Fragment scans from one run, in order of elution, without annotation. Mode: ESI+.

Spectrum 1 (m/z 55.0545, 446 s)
51.023 (0.016)
53.002 (0.184)
53.039 (0.350)
55.054 (1.000)

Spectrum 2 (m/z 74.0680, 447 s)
56.050 (0.169)
56.058 (1.000)
57.034 (0.078)
57.045 (0.046)
59.052 (0.041)
59.521 (0.082)
68.526 (0.085)
71.029 (0.050)
74.068 (0.364)

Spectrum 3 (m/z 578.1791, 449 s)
120.081 (0.240)
166.086 (1.000)
210.050 (0.108)

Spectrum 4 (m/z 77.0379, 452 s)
50.015 (0.184)
51.023 (1.000)
53.039 (0.275)
77.038 (0.352)

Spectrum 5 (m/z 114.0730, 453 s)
72.937 (1.000)
73.047 (0.054)
90.948 (0.676)
91.057 (0.201)
108.958 (0.165)

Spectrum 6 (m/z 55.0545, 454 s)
53.002 (0.168)
53.039 (0.373)
55.054 (1.000)

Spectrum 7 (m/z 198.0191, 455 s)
137.987 (1.000)
180.009 (0.124)
198.019 (0.454)

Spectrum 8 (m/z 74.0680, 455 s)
56.050 (0.171)
56.058 (1.000)
57.034 (0.100)
59.521 (0.146)
71.029 (0.089)
74.068 (0.258)

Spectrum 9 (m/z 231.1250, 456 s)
138.092 (0.048)
167.090 (0.117)
184.117 (1.000)
214.098 (0.048)
231.125 (0.397)

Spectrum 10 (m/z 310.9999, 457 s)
135.041 (0.130)
208.027 (0.058)
226.037 (0.061)
265.126 (0.046)
269.973 (0.096)
287.984 (1.000)
290.345 (0.040)
293.121 (0.099)
305.995 (0.825)

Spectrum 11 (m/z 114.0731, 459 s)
72.937 (1.000)
73.047 (0.050)
90.948 (0.655)
91.057 (0.197)
108.958 (0.162)

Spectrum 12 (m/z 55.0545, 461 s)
51.023 (0.019)
53.003 (0.173)
53.039 (0.377)
55.054 (1.000)

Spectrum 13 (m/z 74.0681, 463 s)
56.050 (0.212)
56.058 (1.000)
57.034 (0.113)
59.521 (0.103)
60.520 (0.092)
68.011 (0.042)
68.526 (0.099)
69.879 (0.044)
71.029 (0.064)
74.068 (0.327)

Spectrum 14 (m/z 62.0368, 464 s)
59.521 (0.227)
60.149 (0.051)
62.037 (1.000)

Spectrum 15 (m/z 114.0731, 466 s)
72.937 (1.000)
73.047 (0.054)
90.948 (0.663)
91.057 (0.219)
108.958 (0.174)

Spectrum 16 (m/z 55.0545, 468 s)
51.023 (0.018)
53.002 (0.168)
53.039 (0.354)
55.054 (1.000)

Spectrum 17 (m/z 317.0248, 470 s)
195.038 (0.106)
205.051 (0.042)
206.017 (0.082)
225.968 (0.606)
238.044 (0.053)
270.991 (0.042)
274.020 (1.000)
317.026 (0.301)

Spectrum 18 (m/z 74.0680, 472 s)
56.050 (0.239)
56.058 (1.000)
57.034 (0.095)
59.521 (0.117)
65.050 (0.044)
68.526 (0.134)
71.029 (0.117)
74.068 (0.281)

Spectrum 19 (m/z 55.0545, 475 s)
53.003 (0.175)
53.039 (0.346)
55.054 (1.000)

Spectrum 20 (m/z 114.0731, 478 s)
72.937 (1.000)
73.047 (0.069)
90.948 (0.677)
91.057 (0.269)
108.958 (0.178)

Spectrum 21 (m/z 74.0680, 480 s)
56.058 (1.000)
57.034 (0.047)
59.521 (0.047)
74.068 (0.257)

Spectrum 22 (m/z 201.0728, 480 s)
70.029 (0.057)
86.096 (0.065)
117.937 (0.035)
128.951 (0.118)
146.961 (0.113)
148.977 (0.049)
173.008 (0.047)
177.956 (0.061)
195.163 (0.038)
201.073 (1.000)

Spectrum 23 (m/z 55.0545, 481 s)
53.002 (0.198)
53.039 (0.381)
55.054 (1.000)

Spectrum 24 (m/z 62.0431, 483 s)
59.521 (0.133)
62.043 (1.000)

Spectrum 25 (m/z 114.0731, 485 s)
72.937 (1.000)
73.047 (0.077)
90.948 (0.647)
91.057 (0.302)
108.958 (0.168)

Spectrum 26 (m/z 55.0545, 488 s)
53.002 (0.183)
53.039 (0.363)
55.054 (1.000)

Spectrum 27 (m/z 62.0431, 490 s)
53.168 (0.023)
59.521 (0.102)
60.305 (0.027)
62.043 (1.000)

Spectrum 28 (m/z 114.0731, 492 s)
72.937 (1.000)
73.047 (0.081)
90.948 (0.671)
91.057 (0.343)
108.958 (0.171)

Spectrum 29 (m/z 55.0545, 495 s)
53.003 (0.198)
53.039 (0.396)
55.054 (1.000)

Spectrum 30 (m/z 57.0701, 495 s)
53.003 (1.000)

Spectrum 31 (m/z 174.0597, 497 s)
72.081 (0.740)
100.076 (1.000)
133.034 (0.355)
146.059 (0.337)
148.977 (0.347)
153.031 (0.432)

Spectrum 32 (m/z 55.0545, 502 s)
53.002 (0.170)
53.039 (0.382)
55.054 (1.000)

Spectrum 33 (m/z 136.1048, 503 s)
80.049 (0.043)
91.054 (1.000)
117.959 (0.048)
118.065 (0.045)
119.049 (0.615)

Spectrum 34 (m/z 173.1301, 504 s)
120.089 (0.047)
138.099 (0.289)
149.940 (0.048)
155.126 (1.000)
156.110 (0.057)

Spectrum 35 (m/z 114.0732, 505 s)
72.937 (1.000)
73.047 (0.099)
90.948 (0.628)
91.057 (0.419)
108.958 (0.164)

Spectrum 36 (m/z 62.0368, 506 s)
51.825 (0.045)
56.184 (0.044)
59.521 (0.146)
62.037 (1.000)

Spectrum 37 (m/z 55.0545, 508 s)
51.023 (0.021)
53.002 (0.172)
53.039 (0.396)
55.054 (1.000)

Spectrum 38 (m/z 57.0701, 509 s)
53.003 (1.000)
55.054 (0.167)

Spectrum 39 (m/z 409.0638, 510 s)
74.024 (0.180)
82.093 (0.051)
83.070 (0.056)
162.055 (1.000)
175.002 (0.355)
214.061 (0.157)
218.042 (0.054)
233.079 (0.059)
239.055 (0.077)
244.204 (0.057)
245.055 (0.100)
270.050 (0.187)
293.043 (0.296)
318.038 (0.184)
320.018 (0.132)
336.048 (0.757)
356.017 (0.129)
374.028 (0.148)
392.039 (0.099)

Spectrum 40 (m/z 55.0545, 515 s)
53.002 (0.182)
53.014 (0.026)
53.039 (0.372)
55.054 (1.000)

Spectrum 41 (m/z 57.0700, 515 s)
53.002 (1.000)
55.055 (0.202)

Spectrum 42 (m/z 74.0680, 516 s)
56.050 (0.220)
56.058 (1.000)
57.034 (0.106)
59.521 (0.160)
67.347 (0.045)
68.526 (0.159)
69.525 (0.049)
71.029 (0.062)
72.028 (0.051)
74.068 (0.236)

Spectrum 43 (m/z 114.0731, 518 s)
72.081 (0.157)
72.937 (1.000)
73.047 (0.098)
90.948 (0.658)
91.057 (0.438)
108.958 (0.177)

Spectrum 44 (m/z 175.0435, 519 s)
126.043 (0.069)
133.033 (0.205)
146.041 (1.000)
151.938 (0.073)
155.046 (0.381)
158.060 (0.087)
175.044 (0.736)

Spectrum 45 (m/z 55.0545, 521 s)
51.023 (0.016)
53.002 (0.186)
53.039 (0.379)
55.054 (1.000)

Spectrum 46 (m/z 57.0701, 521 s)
53.002 (1.000)

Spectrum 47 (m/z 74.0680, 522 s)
56.050 (0.265)
56.058 (1.000)
56.580 (0.050)
57.034 (0.118)
59.521 (0.147)
60.022 (0.052)
63.989 (0.045)
68.526 (0.093)
69.525 (0.058)
71.029 (0.109)
71.529 (0.080)
74.068 (0.311)

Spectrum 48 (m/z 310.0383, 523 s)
92.080 (0.045)
217.006 (0.162)
217.982 (0.046)
245.020 (0.233)
246.003 (0.332)
263.002 (0.045)
263.030 (1.000)
275.001 (0.052)
292.028 (0.485)
293.013 (0.042)
310.039 (0.254)

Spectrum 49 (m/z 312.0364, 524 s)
92.080 (0.054)
139.874 (0.042)
164.114 (0.042)
175.132 (0.044)
219.003 (0.208)
221.900 (0.045)
247.017 (0.219)
248.002 (0.350)
265.028 (1.000)
285.699 (0.041)
287.099 (0.043)
294.027 (0.476)
295.011 (0.054)
312.036 (0.353)

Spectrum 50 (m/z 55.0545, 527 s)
51.023 (0.017)
53.003 (0.176)
53.039 (0.352)
55.055 (1.000)

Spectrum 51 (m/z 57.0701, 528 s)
53.002 (1.000)
55.055 (0.265)

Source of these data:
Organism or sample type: Homo sapiens
Material: serum
Method: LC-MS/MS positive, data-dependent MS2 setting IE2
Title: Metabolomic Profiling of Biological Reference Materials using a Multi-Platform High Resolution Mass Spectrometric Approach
